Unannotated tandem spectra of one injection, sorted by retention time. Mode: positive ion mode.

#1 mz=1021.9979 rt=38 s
1007.0071 23
944.9864 63
944.9418 18
943.9930 100
943.8107 19
912.9684 24
887.9623 19
868.4279 26
856.3583 28
647.7714 21
468.7802 22
427.3683 28
377.8586 33
101.0018 24

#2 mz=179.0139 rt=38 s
158.8075 3
151.0857 27
102.0065 32
101.0033 100

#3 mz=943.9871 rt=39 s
943.9991 100
855.9906 38
823.7717 44
688.7466 41
685.2254 38
662.6467 34
638.8809 39
624.6833 36
597.8615 49
579.7175 39
508.8954 48
368.4465 38
301.1476 41
149.9549 57

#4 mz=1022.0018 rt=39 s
945.9817 11
945.0256 28
944.9802 14
944.0640 14
943.9938 100
928.8462 11
898.5616 12
760.7103 19
755.6027 13
730.4949 12
699.5067 15
546.0017 21
522.4906 24
513.8327 16

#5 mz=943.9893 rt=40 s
943.9842 100
902.0312 14
790.0267 18
715.8618 13
715.8085 11
713.6854 13
703.7876 20
677.7228 25
652.6326 16
508.5631 9
498.4876 12
456.2597 6
385.2371 17
298.0196 6

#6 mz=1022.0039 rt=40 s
983.9344 35
945.0007 100
944.1889 48
944.1155 34
943.9850 92
831.0597 38
748.7140 38
702.8270 33
676.0036 37
528.4903 50
526.5201 44
519.9885 33
519.4877 42
361.1856 37

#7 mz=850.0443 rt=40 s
808.0092 100
662.7236 31
656.0182 23
574.7491 27
543.9655 33
485.0526 34
451.9759 25
431.9389 25
363.7282 28
303.8235 21
287.8684 25
240.0005 26
144.0334 34
133.9890 28

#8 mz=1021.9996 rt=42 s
945.0198 27
944.9530 13
943.9953 100
922.9839 14
813.5896 18
664.6465 14
630.6172 13
529.5021 12
526.4836 19
511.8091 15
507.7377 14
481.8537 17
323.8806 12
148.0332 17

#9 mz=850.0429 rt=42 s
809.0677 19
808.0983 18
808.0032 100
803.8205 17
704.0149 24
636.8294 17
600.7948 18
533.7010 18
482.9640 21
350.8808 21
320.9608 22
285.9132 19
248.9284 24
101.9461 23

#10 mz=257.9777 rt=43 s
234.9307 33
216.0635 32
208.9149 35
184.0418 38
180.0592 57
179.9604 34
178.9446 28
154.9410 37
136.9565 32
136.9006 35
134.9884 44
134.9548 100
132.9359 36
101.9461 25

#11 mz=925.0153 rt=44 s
923.0156 29
922.0107 100
791.0072 2
789.9946 12
678.9695 3
677.9759 11
565.9628 6
545.9640 3
453.9494 2
341.9268 2
321.9240 4
277.9297 2

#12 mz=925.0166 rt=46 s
925.0173 3
923.0143 42
922.0071 100
921.8950 2
790.9928 10
789.9937 16
678.9707 3
677.9761 9
565.9692 7
433.9529 3
431.9514 4
359.9461 2
321.9220 4
319.9332 4

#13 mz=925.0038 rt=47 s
923.0132 34
922.0128 100
790.9882 5
789.9913 14
678.9687 3
677.9745 11
658.9865 3
565.9636 7
545.9498 4
523.9619 3
321.9310 6
250.9084 3
249.9217 3
229.9202 3

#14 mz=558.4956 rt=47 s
498.4966 45
461.9958 31
442.4636 40
433.9684 34
395.4809 100
342.8925 25
337.0794 32
336.9076 45
323.2148 20
309.8060 28
307.0934 41
240.9728 24

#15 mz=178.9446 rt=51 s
159.9759 45
101.0032 100
98.7679 9

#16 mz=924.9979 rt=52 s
925.0082 2
923.0087 33
922.0082 100
789.9943 12
677.9794 9
566.9569 2
565.9685 5
545.9655 3
433.9453 3
342.9279 2
341.9349 2
321.9278 3
319.9357 2
247.9379 2

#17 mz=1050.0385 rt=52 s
1032.4415 40
1005.9395 37
943.9995 37
841.9628 35
764.6957 49
709.6452 43
703.6666 22
671.6744 23
641.9738 32
530.9688 32
528.4860 23
285.0356 51
187.0457 35
129.0529 100

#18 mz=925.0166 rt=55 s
923.0121 40
922.1664 3
922.0098 100
790.9865 3
789.9938 12
678.9623 4
677.9753 13
565.9637 3
545.9508 5
341.9322 3
339.9440 3
321.9265 3
229.9203 4
154.9985 3

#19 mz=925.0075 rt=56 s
923.0065 20
922.0121 100
789.9958 7
678.9658 3
677.9747 10
565.9622 3
543.9636 3
453.9547 2
433.9373 3
321.9348 3
320.9154 3
175.9928 2

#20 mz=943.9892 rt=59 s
943.9958 100
938.1984 21
902.5510 27
902.0147 23
784.7709 21
725.6451 18
695.7476 27
666.0682 30
648.5862 27
611.9147 22
500.5024 31
480.9144 29
451.4765 31
387.9606 26

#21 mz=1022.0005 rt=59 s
1022.0085 27
944.9671 55
943.9911 100
942.8007 35
932.7258 27
725.6987 27
568.6954 27
530.0193 43
519.5146 54
474.9403 38
469.8962 42
428.8996 56
405.3295 39
158.9603 33

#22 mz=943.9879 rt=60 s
943.9886 100
872.2787 20
871.4501 20
789.9707 15
760.5620 19
690.8532 18
622.6354 14
491.8045 30
437.8161 14
426.8207 17
411.0034 21
403.0209 30
189.0626 17
158.0207 25

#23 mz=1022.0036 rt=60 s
945.9914 31
945.0017 98
943.9919 100
790.9780 33
756.6370 46
751.6904 43
708.7808 42
529.5019 54
528.4902 34
520.4932 49
520.0588 38
507.4999 43
499.0076 43
102.9958 58

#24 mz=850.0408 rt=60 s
808.0002 100
693.9726 19
675.9903 27
663.6974 20
655.9774 20
635.9662 16
563.9734 14
524.9501 16
373.8145 14
348.9744 15
328.9688 23
236.9606 23
200.0553 20
101.9943 22

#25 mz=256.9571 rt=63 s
191.9389 45
183.9068 24
179.0805 71
152.9727 53
152.0952 47
134.9544 100
132.9382 25
116.9309 42
101.9481 46

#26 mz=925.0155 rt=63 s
923.0154 34
922.0116 100
921.8445 3
790.9918 4
789.9920 6
677.9756 12
565.9628 7
545.9652 3
454.9426 2
339.9458 3
321.9329 7
299.9296 2
229.9120 2
175.9842 2

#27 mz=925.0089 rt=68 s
923.0139 31
922.0112 100
790.9861 2
789.9936 14
678.9897 3
677.9772 9
657.9764 3
565.9637 3
563.9630 3
545.9574 2
453.9459 3
321.9283 4
250.9153 2
166.0258 2

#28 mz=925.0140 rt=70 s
923.0114 34
922.0120 100
790.9916 6
789.9912 20
678.9661 8
677.9711 6
675.9769 4
566.9595 3
565.9634 8
543.9573 3
453.9478 3
321.9308 5
319.9382 3
229.9236 3

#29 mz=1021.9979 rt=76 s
945.0034 28
943.9897 100
923.0443 18
882.9748 22
872.6611 17
832.6844 17
829.7579 22
596.7622 22
521.7630 21
519.9642 26
479.0310 18
400.8662 18
400.4360 26
100.9457 21

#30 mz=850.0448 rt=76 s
809.9886 20
807.9980 100
669.1851 26
635.9614 22
592.7529 19
572.0041 23
523.9521 21
462.9931 26
456.9743 20
441.8735 20
338.9455 26
245.9228 32
187.9396 25
175.9883 21

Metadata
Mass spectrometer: maXis
This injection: method: Bruker maXis qTOF, positive ESI, C18 reversed phase LC-MS/MS; run type: standard; material: natural product library compound MLS001075531
Title: NIH Natural Products Library
Accession: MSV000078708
